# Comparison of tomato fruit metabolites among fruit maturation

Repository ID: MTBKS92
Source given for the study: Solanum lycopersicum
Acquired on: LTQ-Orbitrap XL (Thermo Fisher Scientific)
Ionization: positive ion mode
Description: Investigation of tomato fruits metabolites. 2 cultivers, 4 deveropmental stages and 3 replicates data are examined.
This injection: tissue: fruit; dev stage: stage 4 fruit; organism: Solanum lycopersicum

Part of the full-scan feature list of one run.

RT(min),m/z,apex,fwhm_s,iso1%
13.61,102.091,1.3e6,8,-
13.67,368.155,1.7e6,13,17
13.69,102.091,1.3e6,7,-
13.80,102.091,1.4e6,10,-
13.80,130.050,1.3e6,14,-
13.86,102.091,1.2e6,9,-
14.07,130.050,1.4e6,23,-
14.13,102.091,1.3e6,5,-
14.30,682.255,7.9e5,12,28
14.36,130.050,1.3e6,10,-
14.42,102.091,1.3e6,7,-
14.47,130.050,1.4e6,23,-
14.47,102.091,1.2e6,12,-
14.53,550.213,2.2e6,13,24
14.60,102.091,1.3e6,11,-
14.71,291.098,2.3e6,16,15
14.76,102.091,1.3e6,11,-
14.87,102.091,1.3e6,8,-
14.93,102.091,1.3e6,5,-
14.93,420.223,7.4e5,22,23
14.93,189.127,7.0e5,12,12
14.93,258.170,6.2e5,22,16
14.99,130.050,1.2e6,24,-
15.05,102.091,1.3e6,26,-
15.17,473.202,7.7e5,14,26
15.20,130.050,1.2e6,11,-
15.34,268.202,6.4e5,14,13
15.48,354.176,7.9e5,15,16
15.54,102.091,1.3e6,22,-
15.57,130.050,1.3e6,28,-
15.75,130.050,1.3e6,10,-
15.77,102.091,1.4e6,18,-
16.09,130.050,1.4e6,26,-
16.12,268.202,1.3e6,12,14
16.23,102.091,1.4e6,7,-
16.46,130.050,1.4e6,28,-
16.49,102.091,1.4e6,19,-
16.61,102.091,1.4e6,19,-
16.64,743.203,1.3e6,11,35
16.73,130.050,1.3e6,12,-
16.82,130.050,1.1e6,10,-
16.84,102.091,1.2e6,5,-
16.87,400.244,1.1e6,12,21
16.99,102.091,1.3e6,14,-
17.08,102.091,9.9e5,14,-
17.13,580.159,6.5e5,16,24
17.13,388.160,6.0e5,14,18
17.31,772.448,9.8e5,10,41
17.36,523.138,8.1e5,10,24
17.39,102.091,1.3e6,24,-
17.50,130.050,1.3e6,18,-
17.50,599.197,9.6e5,11,27
17.58,611.161,5.6e6,11,30
17.58,303.050,9.4e5,11,16
17.65,130.050,1.3e6,26,-
17.86,102.091,1.3e6,27,-
18.00,102.091,1.3e6,16,-
18.15,102.091,1.4e6,16,-
18.30,130.050,1.3e6,14,-
18.59,130.050,1.3e6,18,-
18.68,102.091,1.3e6,14,-
18.74,102.091,1.2e6,11,-
18.94,130.050,1.2e6,9,-
18.97,102.091,1.3e6,27,-
19.12,130.050,1.3e6,20,-
19.39,102.091,1.1e6,9,-
19.48,102.091,1.4e6,18,-
19.63,130.050,1.2e6,11,-
19.78,102.091,1.3e6,9,-
19.80,130.050,1.3e6,14,-
19.95,130.050,1.2e6,14,-
20.00,102.091,1.4e6,11,-
20.03,841.350,1.9e6,11,43
20.06,130.050,1.2e6,10,-
20.17,102.091,1.2e6,14,-
20.32,102.091,1.3e6,7,-
20.55,130.050,1.3e6,9,-
20.58,102.091,1.3e6,19,-
20.99,130.050,1.4e6,45,-
21.26,102.091,1.4e6,38,-
21.37,814.458,7.9e6,10,43
21.37,644.320,3.8e6,10,59
21.37,295.102,3.0e6,10,12
21.37,652.405,1.7e6,10,37
21.37,325.113,1.4e6,10,11
21.37,457.155,1.3e6,10,18
21.37,1270.607,7.3e5,10,63
21.39,102.091,1.4e6,12,-
21.39,130.050,1.3e6,8,-
21.39,457.207,1.0e6,13,24
21.45,130.050,1.4e6,10,-
21.45,273.076,1.1e6,12,14
21.48,102.091,1.3e6,10,-
21.56,130.050,1.2e6,9,-
21.62,130.050,1.2e6,12,-
21.98,918.505,2.8e7,13,51
21.98,102.056,2.0e6,10,-
21.98,163.060,9.7e5,5,6
21.98,102.168,9.7e5,10,-
22.00,594.400,5.4e6,11,34
22.00,432.347,2.1e6,11,27
22.00,325.113,1.5e6,13,14
22.00,145.050,6.3e5,15,6
22.00,756.453,6.2e5,11,50
22.02,521.129,1.3e6,11,29
22.10,102.091,1.3e6,8,-
22.19,102.091,1.2e6,9,-
22.22,130.050,1.3e6,6,-
22.33,102.091,1.3e6,15,-
22.33,130.050,1.2e6,14,-
22.47,102.091,1.2e6,9,-
22.47,130.050,1.2e6,9,-
22.56,102.091,1.2e6,9,-
22.71,102.091,1.4e6,14,-
22.85,130.050,1.2e6,19,-
23.06,679.297,1.3e6,11,40
23.06,130.050,1.2e6,11,-
23.11,102.091,1.4e6,24,-
23.25,130.050,1.4e6,36,-
23.31,102.091,1.4e6,7,-
23.31,130.050,1.2e6,7,-
23.40,102.091,1.2e6,9,-
23.52,130.050,1.3e6,12,-
23.55,102.091,1.3e6,11,-
23.63,102.091,1.4e6,9,-
23.72,130.050,1.2e6,21,-
23.81,102.091,1.3e6,11,-
24.04,130.050,1.3e6,19,-
24.10,102.091,1.3e6,16,-
24.34,102.091,1.3e6,5,-
24.39,331.205,8.1e5,10,17
24.51,130.050,1.5e6,26,-
24.72,102.091,1.4e6,14,-
24.95,130.050,1.3e6,23,-
25.21,102.091,1.4e6,30,-
25.45,130.050,1.4e6,7,-
25.54,130.050,1.2e6,10,-
25.60,102.091,1.1e6,9,-
25.80,130.050,1.4e6,29,-
26.00,1034.553,1.4e6,11,58
26.03,578.405,2.3e6,11,36
26.03,295.102,7.3e5,13,15
26.05,325.113,8.9e5,16,14
26.08,1065.547,1.3e7,13,58
26.08,741.442,3.0e6,13,45
26.08,579.389,1.5e6,13,34
26.08,118.395,8.6e5,13,-
26.08,1074.061,6.5e5,11,113
26.08,1066.050,6.0e5,10,29
26.10,1100.585,2.4e6,15,59
26.10,102.091,1.5e6,48,-
26.10,130.050,1.5e6,8,-
26.21,130.050,1.4e6,23,-
26.76,130.050,1.3e6,9,-
26.82,102.091,1.4e6,18,-
26.93,102.091,1.1e6,11,-
27.17,130.050,1.3e6,7,-
27.29,102.091,1.4e6,17,-
27.29,130.050,1.3e6,35,-
27.43,102.091,1.3e6,8,-
27.59,273.076,2.1e7,14,16
27.95,102.091,1.4e6,20,-
28.06,130.050,1.2e6,9,-
28.18,102.091,1.2e6,11,-
28.24,130.050,1.3e6,12,-
28.45,102.091,1.3e6,25,-
28.48,130.050,1.2e6,9,-
28.68,130.050,1.4e6,14,-
28.71,102.091,1.4e6,16,-
28.95,130.050,1.5e6,19,-
28.95,102.091,1.3e6,14,-
29.09,102.091,1.2e6,9,-
29.18,102.091,1.4e6,18,-
29.38,102.091,1.3e6,5,-
29.38,130.050,1.3e6,18,-
29.47,102.091,1.3e6,7,-
29.71,102.091,1.5e6,16,-
29.71,130.050,1.5e6,19,-
29.76,765.550,1.0e6,12,5
29.76,765.349,9.1e5,8,-
29.76,765.750,8.7e5,13,6
29.96,130.050,1.4e6,12,-
29.96,102.091,1.3e6,9,-
30.02,102.091,1.4e6,11,-
30.08,130.050,1.5e6,19,-
30.14,102.091,1.3e6,12,-
30.19,249.206,1.3e6,25,13
30.43,102.091,1.3e6,14,-
30.43,130.050,1.2e6,12,-
30.55,130.050,1.4e6,12,-
30.60,102.091,1.4e6,11,-
30.72,130.050,1.3e6,18,-
30.96,130.050,1.3e6,11,-
30.99,102.091,1.4e6,28,-
31.28,102.091,1.4e6,9,-
31.34,609.281,2.2e6,57,37
31.34,1093.237,1.7e6,13,20
31.34,1092.987,1.3e6,13,106
31.34,308.001,9.5e5,4146,-
31.34,810.415,8.3e5,18,77
31.34,380.032,7.7e5,404,-
31.36,130.050,1.5e6,10,-
31.39,376.038,2.4e6,4219,-
31.39,102.091,1.5e6,8,8
31.44,378.035,2.3e6,4146,-
31.44,1093.738,1.1e6,13,9
31.44,309.998,8.3e5,4146,15
31.64,130.050,1.5e6,9,-
31.67,102.091,1.5e6,26,-
31.70,130.050,1.4e6,12,-
31.91,130.050,1.3e6,9,-
31.97,102.091,1.3e6,10,-
32.02,130.050,1.4e6,16,-
32.08,102.091,1.3e6,7,-
32.35,130.050,1.3e6,11,-
32.40,102.091,1.3e6,21,-
32.58,130.050,1.4e6,23,-
32.73,130.050,1.2e6,10,-
32.81,102.091,1.2e6,10,-
32.92,102.091,1.3e6,20,-
32.92,228.196,9.2e5,36,15
32.98,130.050,1.1e6,12,-
33.09,130.050,1.2e6,12,-
33.18,130.050,1.5e6,9,-
33.33,130.050,1.2e6,7,-
33.42,102.091,1.2e6,21,-
33.47,102.091,1.2e6,18,-
33.62,102.091,1.3e6,23,-
33.71,130.050,1.3e6,7,-
33.71,102.091,1.2e6,7,-
33.95,130.050,1.4e6,38,-
33.95,102.091,1.3e6,9,-
34.12,102.091,1.3e6,9,-
34.30,102.091,1.3e6,9,-
34.54,253.086,2.8e6,18,18
34.62,102.091,1.3e6,22,-
34.65,130.050,1.5e6,18,-
34.88,130.050,1.3e6,7,-
34.91,102.091,1.2e6,11,-
35.00,102.091,1.2e6,12,-
35.02,130.050,1.4e6,5,-
35.26,102.091,1.3e6,18,-
35.29,130.050,1.4e6,9,-
35.44,102.091,1.2e6,14,-
35.53,102.091,1.2e6,9,-
35.55,130.050,1.5e6,19,-
35.55,432.238,1.1e6,19,27
35.58,102.091,1.2e6,5,-
35.58,387.180,1.1e6,17,22
35.72,102.091,1.2e6,12,-
35.81,130.050,1.2e6,11,-
35.96,102.091,1.4e6,14,-
36.05,130.050,1.5e6,44,-
36.08,102.091,1.3e6,16,-
36.31,102.091,1.2e6,7,-
36.40,102.091,1.2e6,14,-
36.55,102.091,1.2e6,7,-
36.70,102.091,1.2e6,11,-
36.73,130.050,1.4e6,20,-
37.11,130.050,1.4e6,28,-
37.11,102.091,1.3e6,12,-
37.29,130.050,1.3e6,12,-
37.29,102.091,1.3e6,12,-
37.37,102.091,1.2e6,11,-
37.52,102.091,1.3e6,18,-
37.67,102.091,1.3e6,25,-
37.96,130.050,1.4e6,19,-
38.11,102.091,1.2e6,23,-
38.26,130.050,1.4e6,14,-
38.26,102.091,1.3e6,12,-
38.37,102.091,1.3e6,12,-
38.43,102.091,1.2e6,9,-
38.52,102.091,1.2e6,9,-
38.70,130.050,1.5e6,34,-
38.90,102.091,1.3e6,12,-
39.20,130.050,1.4e6,18,-
39.20,102.091,1.2e6,29,-
39.53,130.050,1.4e6,18,-
39.67,130.050,1.5e6,25,-
39.67,102.091,1.3e6,12,-
39.97,102.091,1.2e6,7,-
40.06,102.091,1.3e6,11,-
40.12,130.050,1.4e6,16,-
40.21,102.091,1.3e6,7,-
40.26,102.091,1.2e6,7,-
40.37,318.300,1.9e6,16,18
40.40,130.050,1.6e6,8,-
40.40,102.091,1.4e6,11,-
40.51,130.050,1.4e6,10,-
40.53,102.091,1.2e6,12,-
40.62,130.050,1.4e6,17,-
40.62,102.091,1.2e6,12,-
40.71,288.253,7.5e5,19,15
40.85,130.050,1.3e6,9,-
40.91,102.091,1.3e6,7,-
41.03,102.091,1.3e6,11,-
41.09,102.091,1.1e6,7,-
41.20,130.050,1.5e6,41,-
41.44,102.091,1.3e6,23,-
41.77,130.050,1.5e6,27,-
41.77,102.091,1.3e6,12,-
42.06,130.050,1.5e6,7,-
42.12,102.091,1.2e6,14,-
42.33,130.050,1.6e6,27,-
42.36,102.091,1.4e6,19,-
42.98,130.050,1.4e6,19,-
43.01,102.091,1.4e6,16,-
43.07,102.091,1.1e6,12,-
43.16,102.091,1.3e6,9,-
43.34,102.091,1.2e6,12,-
43.51,130.050,1.6e6,60,-
43.51,102.091,1.3e6,7,-
43.60,130.050,1.4e6,13,-
43.78,130.050,1.4e6,18,-
44.02,102.091,1.1e6,11,-
44.08,102.091,1.3e6,27,-
44.17,130.050,1.6e6,18,-
44.37,130.050,1.3e6,9,-
44.49,130.050,1.5e6,14,-
44.52,102.091,1.2e6,16,-
44.94,102.091,1.3e6,27,-
44.97,130.050,1.5e6,36,-
45.23,130.050,1.4e6,5,-
45.32,130.050,1.4e6,11,-
45.32,102.091,1.1e6,9,-
45.44,130.050,1.6e6,16,-
45.47,102.091,1.3e6,20,-
45.80,130.050,1.5e6,12,-
45.92,102.091,1.2e6,7,-
46.15,102.091,1.2e6,21,-
46.24,130.050,1.5e6,37,-
46.42,102.091,1.2e6,16,-
46.54,130.050,1.6e6,27,-
46.57,102.091,1.2e6,11,-
46.92,130.050,1.5e6,18,-
46.92,102.091,1.2e6,12,-
47.13,102.091,1.2e6,20,-
47.31,102.091,1.2e6,16,-
47.34,130.050,1.6e6,14,-
47.58,130.050,1.5e6,12,-
47.75,102.091,1.2e6,9,-
47.84,316.285,6.9e5,19,23
48.01,130.050,1.5e6,12,-
48.01,102.091,1.2e6,33,-
48.16,130.050,1.6e6,12,-
48.43,130.050,1.4e6,7,-
48.49,102.091,1.2e6,14,-
48.58,130.050,1.5e6,20,-
48.61,102.091,1.2e6,11,-
48.78,102.091,1.1e6,5,-
48.84,130.050,1.4e6,7,-
48.90,102.091,1.2e6,23,-
49.20,130.050,1.5e6,21,-
49.23,102.091,1.1e6,12,-
49.38,130.050,1.5e6,20,-
49.50,102.091,1.1e6,9,-
49.68,102.091,1.2e6,14,-
49.79,130.050,1.5e6,12,-
49.85,102.091,1.3e6,7,-
49.91,102.091,1.2e6,11,-
49.97,130.050,1.4e6,7,-
50.06,130.050,1.5e6,5,-
50.12,130.050,1.5e6,11,-
50.27,130.050,1.4e6,12,-
50.30,102.091,1.1e6,21,-
50.36,102.091,1.1e6,23,-
50.51,130.050,1.5e6,23,-
50.77,102.091,1.1e6,9,-
50.98,130.050,1.5e6,27,-
51.01,102.091,1.1e6,9,-
51.13,102.091,1.2e6,23,-
51.31,130.050,1.5e6,11,-
51.52,102.091,1.2e6,18,-
51.55,130.050,1.6e6,14,-
51.93,130.050,1.4e6,7,-
51.93,102.091,1.1e6,10,-
51.99,130.050,1.5e6,19,-
52.07,130.050,1.4e6,8,-
52.07,228.232,7.1e5,19,16
52.10,102.091,1.2e6,17,-
52.36,130.050,1.4e6,12,-
52.36,102.091,1.1e6,5,-
52.45,102.091,1.2e6,7,-
52.48,130.050,1.4e6,5,-
52.54,102.091,1.1e6,7,-
52.60,130.050,1.3e6,11,-
52.75,102.091,1.2e6,16,-
52.81,102.091,1.2e6,12,-
53.13,130.050,1.3e6,9,-
53.19,130.050,1.4e6,43,-
53.52,102.091,1.3e6,7,-
53.55,130.050,1.5e6,21,-
53.61,102.091,1.1e6,9,-
53.70,102.091,1.2e6,14,-
53.99,130.050,1.4e6,13,-
54.16,254.248,1.0e6,20,16
54.38,130.050,1.3e6,16,-
54.53,102.091,1.2e6,66,-
54.62,130.050,1.3e6,5,-
54.85,130.050,1.4e6,28,-
